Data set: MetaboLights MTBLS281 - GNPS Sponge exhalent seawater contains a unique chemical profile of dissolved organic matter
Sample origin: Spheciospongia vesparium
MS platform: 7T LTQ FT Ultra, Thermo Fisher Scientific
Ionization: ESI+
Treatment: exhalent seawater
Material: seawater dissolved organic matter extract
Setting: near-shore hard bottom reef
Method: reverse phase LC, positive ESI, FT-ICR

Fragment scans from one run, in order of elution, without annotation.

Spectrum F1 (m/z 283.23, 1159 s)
BEGIN PEAKS
265.031: 100
155.011: 23
247.156: 21
206.902: 18
237.091: 12
255.171: 11
225.103: 8
241.100: 7
209.081: 5
109.010: 5
149.012: 5
226.981: 4
END PEAKS

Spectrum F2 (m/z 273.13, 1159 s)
BEGIN PEAKS
255.076: 100
227.100: 15
245.048: 15
215.085: 11
237.055: 11
231.104: 9
213.178: 8
255.980: 8
229.116: 8
254.156: 5
201.190: 4
125.092: 4
END PEAKS

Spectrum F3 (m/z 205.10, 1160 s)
BEGIN PEAKS
177.028: 100
163.032: 20
190.099: 11
187.059: 7
172.155: 4
END PEAKS

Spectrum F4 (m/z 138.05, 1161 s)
BEGIN PEAKS
95.901: 100
121.134: 28
120.070: 14
111.003: 13
122.958: 13
97.046: 8
END PEAKS

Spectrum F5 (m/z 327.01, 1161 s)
BEGIN PEAKS
250.849: 100
174.976: 18
309.170: 16
308.215: 5
291.117: 5
END PEAKS

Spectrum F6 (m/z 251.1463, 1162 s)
BEGIN PEAKS
205.008: 100
190.975: 93
200.052: 46
233.129: 37
179.021: 20
163.018: 16
176.991: 9
199.132: 5
END PEAKS

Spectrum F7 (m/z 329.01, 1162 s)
BEGIN PEAKS
252.868: 100
250.911: 49
311.060: 26
174.895: 22
177.042: 9
293.148: 7
283.156: 7
245.196: 7
98.968: 6
310.093: 5
END PEAKS

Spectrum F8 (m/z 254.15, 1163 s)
BEGIN PEAKS
236.078: 100
194.063: 83
208.009: 83
201.023: 68
207.051: 59
193.004: 57
182.045: 36
147.154: 33
200.127: 32
180.949: 30
235.128: 25
202.191: 15
166.024: 14
206.039: 13
165.044: 11
237.174: 11
192.048: 11
153.050: 10
END PEAKS

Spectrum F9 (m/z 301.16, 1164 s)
BEGIN PEAKS
283.110: 100
255.089: 21
265.115: 13
273.190: 12
241.129: 11
112.886: 10
257.143: 9
242.977: 8
245.125: 7
187.036: 6
201.064: 5
213.045: 5
259.151: 5
219.113: 5
284.078: 5
211.238: 4
237.150: 4
END PEAKS

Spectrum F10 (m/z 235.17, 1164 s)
BEGIN PEAKS
217.097: 100
179.150: 28
207.051: 27
193.033: 21
189.070: 15
175.137: 12
191.074: 8
163.053: 8
160.998: 7
218.174: 5
137.108: 5
177.053: 5
147.065: 5
165.190: 5
205.182: 4
END PEAKS

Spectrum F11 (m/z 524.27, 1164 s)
BEGIN PEAKS
506.126: 100
273.066: 97
507.122: 42
478.683: 25
481.233: 23
489.075: 23
274.248: 21
487.938: 20
482.362: 15
461.048: 14
425.351: 12
245.199: 11
480.448: 9
386.165: 9
371.049: 8
469.794: 6
216.245: 6
341.423: 6
END PEAKS

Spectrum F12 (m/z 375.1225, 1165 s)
BEGIN PEAKS
360.079: 100
357.086: 73
359.174: 25
361.151: 18
315.156: 14
356.139: 12
333.144: 11
339.127: 10
329.098: 8
332.071: 7
358.022: 7
347.051: 5
END PEAKS

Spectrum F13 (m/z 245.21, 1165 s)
BEGIN PEAKS
227.021: 100
175.008: 90
203.135: 39
230.244: 25
189.186: 24
217.143: 23
177.069: 23
199.116: 21
185.197: 13
183.141: 13
161.060: 10
228.127: 9
176.019: 9
171.197: 7
200.956: 5
209.054: 5
200.160: 5
147.021: 5
END PEAKS

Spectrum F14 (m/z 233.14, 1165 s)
BEGIN PEAKS
205.040: 100
191.052: 55
215.039: 34
200.149: 17
187.009: 12
176.981: 8
173.062: 7
163.134: 5
197.105: 4
END PEAKS

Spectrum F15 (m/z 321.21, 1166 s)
BEGIN PEAKS
303.104: 100
285.090: 13
275.096: 13
257.298: 7
279.198: 6
243.131: 6
289.117: 5
293.263: 4
263.246: 4
END PEAKS

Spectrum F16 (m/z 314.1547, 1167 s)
BEGIN PEAKS
296.076: 100
269.037: 40
230.053: 21
268.173: 17
250.971: 16
297.172: 15
237.072: 12
277.926: 10
216.019: 10
300.202: 10
254.156: 10
286.136: 8
232.135: 6
212.180: 6
166.131: 6
281.907: 5
236.147: 4
161.026: 4
END PEAKS

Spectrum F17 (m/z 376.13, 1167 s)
BEGIN PEAKS
360.082: 100
361.092: 74
357.097: 30
358.096: 29
359.009: 28
315.154: 11
333.117: 10
346.948: 10
316.180: 9
331.192: 8
334.170: 7
362.180: 7
329.168: 7
339.174: 7
332.252: 6
END PEAKS

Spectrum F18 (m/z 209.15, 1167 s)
BEGIN PEAKS
194.147: 100
191.103: 41
153.195: 12
149.031: 9
112.943: 9
135.010: 8
181.005: 7
163.039: 7
107.072: 7
111.018: 5
120.964: 5
167.153: 5
124.946: 5
94.960: 5
151.099: 5
END PEAKS

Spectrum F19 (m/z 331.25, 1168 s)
BEGIN PEAKS
313.085: 100
252.934: 35
295.222: 33
254.913: 19
271.228: 7
285.124: 7
175.003: 7
267.113: 6
303.090: 5
177.038: 5
289.054: 5
257.220: 5
203.009: 4
END PEAKS

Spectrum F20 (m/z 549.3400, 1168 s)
BEGIN PEAKS
531.142: 100
513.046: 28
532.153: 15
381.235: 14
495.210: 11
486.113: 11
503.083: 9
489.078: 8
505.136: 8
488.179: 7
422.204: 6
487.387: 5
491.217: 5
275.827: 5
421.338: 5
541.753: 4
469.325: 4
515.252: 4
END PEAKS

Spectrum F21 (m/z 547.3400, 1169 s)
BEGIN PEAKS
487.291: 100
529.303: 63
530.233: 21
528.479: 18
419.034: 16
488.375: 15
501.161: 12
453.109: 11
510.931: 9
503.266: 8
489.187: 8
465.195: 5
429.395: 5
515.284: 5
337.071: 5
538.802: 5
401.064: 5
519.158: 5
END PEAKS

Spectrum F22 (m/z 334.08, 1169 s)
BEGIN PEAKS
316.088: 100
315.043: 94
287.100: 29
298.149: 23
288.066: 22
317.066: 19
289.216: 14
273.265: 14
306.170: 12
292.314: 12
275.084: 11
297.213: 8
305.243: 8
269.315: 7
271.230: 6
299.354: 6
270.156: 6
302.143: 5
END PEAKS

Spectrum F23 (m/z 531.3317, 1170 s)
BEGIN PEAKS
513.100: 100
251.100: 60
495.116: 35
244.996: 32
233.108: 25
227.194: 24
269.110: 22
217.272: 21
514.293: 18
403.361: 16
487.121: 13
159.147: 12
199.144: 10
216.747: 10
385.057: 8
485.239: 8
281.287: 7
425.109: 6
END PEAKS

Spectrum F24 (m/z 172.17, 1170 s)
BEGIN PEAKS
130.070: 100
115.956: 38
154.118: 7
157.011: 5
END PEAKS

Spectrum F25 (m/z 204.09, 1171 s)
BEGIN PEAKS
186.049: 100
189.059: 93
125.970: 59
167.979: 37
138.071: 13
171.122: 7
174.922: 6
162.053: 4
END PEAKS

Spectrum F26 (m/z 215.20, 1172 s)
BEGIN PEAKS
197.022: 100
179.071: 35
122.991: 12
169.021: 10
108.991: 10
96.989: 9
172.949: 8
95.063: 7
155.038: 7
187.062: 6
83.050: 5
END PEAKS

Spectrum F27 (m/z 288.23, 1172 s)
BEGIN PEAKS
116.957: 100
173.043: 86
270.158: 59
130.937: 55
145.995: 15
87.959: 10
175.146: 7
246.098: 6
252.090: 6
245.017: 5
114.975: 4
230.047: 4
199.045: 4
END PEAKS

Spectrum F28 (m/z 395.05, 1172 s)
BEGIN PEAKS
377.014: 100
249.045: 67
266.957: 42
249.961: 42
345.022: 20
349.072: 17
359.103: 17
217.236: 12
376.241: 11
196.970: 10
377.898: 7
219.092: 7
199.158: 7
375.735: 7
201.168: 7
277.150: 6
331.167: 6
351.142: 5
END PEAKS

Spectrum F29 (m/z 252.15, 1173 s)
BEGIN PEAKS
191.037: 100
205.099: 99
206.037: 83
192.035: 71
234.121: 46
201.102: 31
200.154: 31
233.081: 30
163.114: 25
179.040: 16
180.105: 12
177.014: 12
164.053: 11
178.049: 9
149.060: 5
204.045: 5
END PEAKS

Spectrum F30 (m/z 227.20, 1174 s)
BEGIN PEAKS
209.065: 100
191.047: 27
184.925: 10
198.943: 9
171.119: 8
180.935: 5
167.086: 5
167.939: 4
END PEAKS

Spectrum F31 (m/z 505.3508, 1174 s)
BEGIN PEAKS
487.214: 100
469.071: 46
377.130: 17
439.206: 7
337.056: 7
445.076: 6
459.182: 6
443.227: 6
446.806: 5
461.401: 5
END PEAKS

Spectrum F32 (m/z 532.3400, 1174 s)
BEGIN PEAKS
514.044: 100
496.155: 45
514.987: 43
251.229: 42
252.235: 30
227.125: 26
215.018: 24
451.310: 21
263.959: 20
497.234: 16
348.840: 15
486.881: 15
270.070: 14
452.183: 13
503.402: 12
510.735: 11
234.280: 11
339.675: 11
END PEAKS

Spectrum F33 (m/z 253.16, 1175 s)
BEGIN PEAKS
235.117: 100
147.041: 66
207.025: 33
192.990: 29
181.008: 28
201.106: 19
177.111: 18
203.158: 16
153.050: 14
121.114: 13
191.119: 10
200.148: 10
135.068: 9
164.987: 9
197.075: 9
219.152: 9
179.040: 8
149.016: 8
END PEAKS

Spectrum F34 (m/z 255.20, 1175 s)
BEGIN PEAKS
237.043: 100
223.265: 14
219.133: 11
209.107: 9
194.966: 4
147.033: 4
199.113: 4
END PEAKS

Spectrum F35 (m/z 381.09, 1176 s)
BEGIN PEAKS
363.094: 100
345.137: 16
335.081: 14
362.185: 10
317.269: 9
253.193: 6
293.132: 6
353.276: 5
321.069: 5
301.225: 4
337.227: 4
END PEAKS

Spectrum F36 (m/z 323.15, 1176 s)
BEGIN PEAKS
251.050: 100
305.129: 70
195.027: 62
277.153: 13
287.073: 11
295.009: 8
193.126: 6
281.228: 4
269.329: 4
END PEAKS

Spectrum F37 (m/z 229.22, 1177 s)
BEGIN PEAKS
211.046: 100
201.177: 22
193.159: 13
172.965: 8
183.155: 8
146.950: 6
170.081: 5
187.147: 5
169.125: 5
155.199: 5
184.141: 4
165.075: 4
END PEAKS

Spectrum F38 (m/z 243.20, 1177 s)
BEGIN PEAKS
207.093: 100
225.102: 78
189.005: 16
END PEAKS

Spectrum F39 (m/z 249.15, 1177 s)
BEGIN PEAKS
164.993: 100
231.020: 66
179.047: 37
193.013: 20
150.948: 13
213.086: 12
189.109: 11
203.139: 9
207.135: 7
205.132: 6
221.121: 6
END PEAKS

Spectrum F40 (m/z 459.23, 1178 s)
BEGIN PEAKS
441.111: 100
440.170: 17
413.209: 16
423.253: 12
313.147: 10
331.155: 10
397.193: 7
414.179: 6
395.134: 6
442.021: 6
END PEAKS

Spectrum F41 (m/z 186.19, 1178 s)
BEGIN PEAKS
130.074: 100
167.992: 16
END PEAKS

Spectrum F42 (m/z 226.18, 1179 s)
BEGIN PEAKS
208.079: 100
179.966: 15
198.200: 7
166.146: 6
209.112: 5
138.055: 5
END PEAKS

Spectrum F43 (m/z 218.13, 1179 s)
BEGIN PEAKS
146.020: 100
161.973: 40
199.996: 31
164.079: 27
176.013: 26
167.956: 8
188.036: 6
134.059: 6
152.020: 6
103.992: 6
143.993: 5
190.189: 5
186.046: 5
158.115: 4
END PEAKS

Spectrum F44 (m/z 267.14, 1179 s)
BEGIN PEAKS
249.089: 100
221.111: 43
152.995: 21
181.016: 10
END PEAKS

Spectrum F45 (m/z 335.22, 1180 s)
BEGIN PEAKS
317.086: 100
289.176: 13
299.313: 12
201.178: 9
271.180: 6
247.239: 6
275.172: 5
307.063: 4
END PEAKS

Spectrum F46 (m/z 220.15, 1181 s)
BEGIN PEAKS
147.991: 100
149.101: 96
167.057: 82
184.025: 70
164.081: 65
202.066: 29
178.127: 22
106.997: 11
93.019: 9
97.044: 8
94.958: 8
110.984: 8
135.953: 8
191.982: 8
145.996: 8
120.990: 7
114.105: 7
108.957: 6
END PEAKS

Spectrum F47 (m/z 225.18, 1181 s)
BEGIN PEAKS
207.003: 100
189.152: 29
136.990: 26
182.976: 10
108.992: 10
122.984: 9
208.013: 8
169.056: 7
151.101: 7
163.125: 5
125.056: 5
110.980: 4
135.170: 4
197.128: 4
END PEAKS

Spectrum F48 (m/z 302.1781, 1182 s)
BEGIN PEAKS
232.071: 100
283.991: 61
256.099: 59
215.093: 24
186.144: 14
283.206: 7
285.087: 4
END PEAKS

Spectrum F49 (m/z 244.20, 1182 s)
BEGIN PEAKS
208.049: 100
226.068: 88
190.117: 15
216.046: 15
227.088: 6
END PEAKS

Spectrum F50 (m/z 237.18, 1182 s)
BEGIN PEAKS
219.095: 100
167.015: 21
195.103: 14
191.098: 13
177.099: 12
201.021: 12
161.089: 9
219.944: 7
209.129: 7
205.001: 6
181.062: 6
147.167: 6
165.062: 5
125.091: 4
END PEAKS

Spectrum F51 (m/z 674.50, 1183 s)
BEGIN PEAKS
657.273: 100
655.989: 73
656.697: 36
638.384: 24
611.184: 21
349.056: 18
464.852: 16
630.616: 15
599.141: 13
364.149: 13
511.322: 11
570.817: 11
628.395: 11
465.382: 10
327.087: 10
309.073: 9
655.260: 9
340.062: 9
END PEAKS

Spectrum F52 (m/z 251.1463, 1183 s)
BEGIN PEAKS
191.060: 100
205.095: 31
233.054: 30
148.946: 21
179.056: 13
200.167: 13
162.941: 9
201.084: 6
END PEAKS

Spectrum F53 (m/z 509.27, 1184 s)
BEGIN PEAKS
491.261: 100
490.734: 29
492.402: 21
473.163: 20
465.331: 18
464.050: 14
381.198: 11
429.176: 11
464.555: 10
382.259: 10
341.280: 8
347.245: 7
447.238: 5
376.319: 5
430.267: 5
428.015: 5
258.146: 5
480.284: 5
END PEAKS

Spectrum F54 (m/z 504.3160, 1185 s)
BEGIN PEAKS
486.315: 100
487.075: 62
325.298: 47
459.188: 38
458.065: 24
440.985: 24
468.019: 17
485.776: 16
469.275: 15
461.224: 13
377.223: 13
307.076: 13
376.397: 11
233.213: 9
446.242: 8
324.765: 7
444.652: 5
336.916: 4
END PEAKS

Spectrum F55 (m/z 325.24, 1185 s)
BEGIN PEAKS
307.077: 100
233.093: 76
269.119: 48
215.099: 33
289.111: 23
268.227: 14
279.197: 7
267.283: 5
209.064: 5
297.223: 5
149.183: 5
283.182: 4
END PEAKS

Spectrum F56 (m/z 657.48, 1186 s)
BEGIN PEAKS
639.158: 100
621.066: 36
529.209: 23
576.377: 19
640.179: 16
613.210: 14
291.006: 13
339.212: 10
613.907: 10
622.041: 10
628.198: 9
595.409: 7
625.177: 7
567.115: 7
407.040: 7
329.342: 7
305.138: 6
611.095: 6
END PEAKS

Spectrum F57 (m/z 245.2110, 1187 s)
BEGIN PEAKS
227.096: 100
203.085: 12
199.042: 9
217.100: 8
228.080: 5
189.025: 5
END PEAKS

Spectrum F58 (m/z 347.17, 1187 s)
BEGIN PEAKS
329.017: 100
258.880: 31
272.862: 21
311.099: 12
301.051: 8
305.012: 7
287.103: 6
282.982: 6
328.148: 5
303.224: 4
END PEAKS

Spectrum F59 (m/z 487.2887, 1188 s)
BEGIN PEAKS
469.195: 100
358.967: 49
451.175: 27
423.101: 10
441.133: 9
425.231: 9
455.090: 8
442.258: 7
431.464: 6
333.231: 5
468.486: 5
443.257: 5
381.221: 5
246.958: 4
427.147: 4
449.175: 4
END PEAKS

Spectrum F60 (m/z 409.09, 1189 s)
BEGIN PEAKS
281.180: 100
391.095: 42
163.053: 17
267.243: 16
249.150: 14
363.123: 14
373.230: 12
169.191: 12
390.233: 7
167.065: 6
203.093: 4
END PEAKS

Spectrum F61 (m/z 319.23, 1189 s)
BEGIN PEAKS
301.180: 100
283.203: 24
273.201: 19
259.271: 14
277.046: 6
255.195: 6
241.145: 5
235.072: 5
243.303: 4
257.307: 4
215.135: 4
END PEAKS

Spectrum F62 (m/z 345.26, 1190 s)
BEGIN PEAKS
327.089: 100
309.284: 72
313.123: 14
285.265: 4
295.356: 4
END PEAKS

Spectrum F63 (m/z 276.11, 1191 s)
BEGIN PEAKS
258.037: 100
257.116: 24
248.082: 19
216.054: 15
234.098: 15
259.019: 13
128.041: 12
220.183: 10
214.105: 9
176.126: 9
233.146: 8
164.069: 7
219.028: 6
172.204: 6
139.883: 5
190.138: 5
229.268: 4
248.900: 4
END PEAKS

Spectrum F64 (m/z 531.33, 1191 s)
BEGIN PEAKS
513.105: 100
495.212: 33
215.156: 27
251.142: 21
486.108: 18
513.840: 14
403.104: 13
467.164: 12
159.058: 11
485.376: 10
269.240: 10
233.215: 9
501.224: 7
377.064: 7
471.002: 7
227.146: 7
381.330: 7
487.184: 6
END PEAKS

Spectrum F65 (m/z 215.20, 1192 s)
BEGIN PEAKS
197.018: 100
179.101: 18
159.040: 9
155.033: 9
172.925: 8
187.137: 7
169.112: 5
144.999: 5
END PEAKS

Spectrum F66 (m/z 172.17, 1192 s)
BEGIN PEAKS
130.071: 100
115.972: 39
154.107: 6
88.930: 5
131.036: 4
END PEAKS

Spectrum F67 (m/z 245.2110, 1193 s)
BEGIN PEAKS
228.043: 100
218.152: 31
215.253: 15
200.126: 14
186.040: 12
229.112: 12
204.141: 11
168.067: 9
205.151: 6
219.082: 6
231.132: 6
176.161: 5
202.108: 5
210.132: 5
190.025: 4
END PEAKS

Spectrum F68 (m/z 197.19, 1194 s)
BEGIN PEAKS
179.080: 100
109.000: 26
122.960: 25
82.968: 10
80.942: 10
154.954: 9
179.978: 9
94.971: 9
137.094: 7
151.153: 7
96.948: 7
141.044: 5
169.045: 4
84.940: 4
END PEAKS

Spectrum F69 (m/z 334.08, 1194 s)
BEGIN PEAKS
316.202: 100
315.152: 63
297.095: 31
317.118: 25
298.147: 18
288.136: 18
272.006: 16
306.152: 14
289.264: 14
290.170: 13
269.145: 10
302.029: 8
249.113: 7
292.106: 7
256.175: 7
260.246: 7
274.262: 7
287.219: 6
END PEAKS

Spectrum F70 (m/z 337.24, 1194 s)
BEGIN PEAKS
319.071: 100
301.244: 21
291.076: 12
319.712: 9
283.119: 7
263.283: 6
273.160: 5
127.042: 5
277.180: 4
END PEAKS

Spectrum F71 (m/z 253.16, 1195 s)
BEGIN PEAKS
235.063: 100
181.047: 87
203.113: 60
147.064: 32
193.073: 15
201.023: 14
207.093: 13
183.077: 11
177.011: 11
197.125: 10
150.974: 9
153.078: 9
121.097: 9
124.942: 9
137.096: 8
178.966: 8
163.128: 7
149.077: 7
END PEAKS

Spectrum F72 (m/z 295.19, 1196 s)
BEGIN PEAKS
277.147: 100
221.027: 63
239.018: 54
249.102: 26
267.177: 11
259.087: 10
236.998: 9
295.190: 8
203.154: 6
161.090: 6
179.118: 5
235.021: 4
END PEAKS

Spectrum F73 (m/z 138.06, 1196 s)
BEGIN PEAKS
95.958: 100
120.115: 77
110.038: 39
121.007: 31
96.887: 25
68.941: 9
124.111: 9
95.033: 8
END PEAKS

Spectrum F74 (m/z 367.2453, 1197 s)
BEGIN PEAKS
349.086: 100
321.086: 18
331.224: 12
348.070: 9
350.248: 8
303.136: 8
307.304: 6
259.233: 6
295.312: 6
291.133: 5
279.164: 5
241.157: 4
239.145: 4
313.105: 4
251.221: 4
269.257: 4
END PEAKS
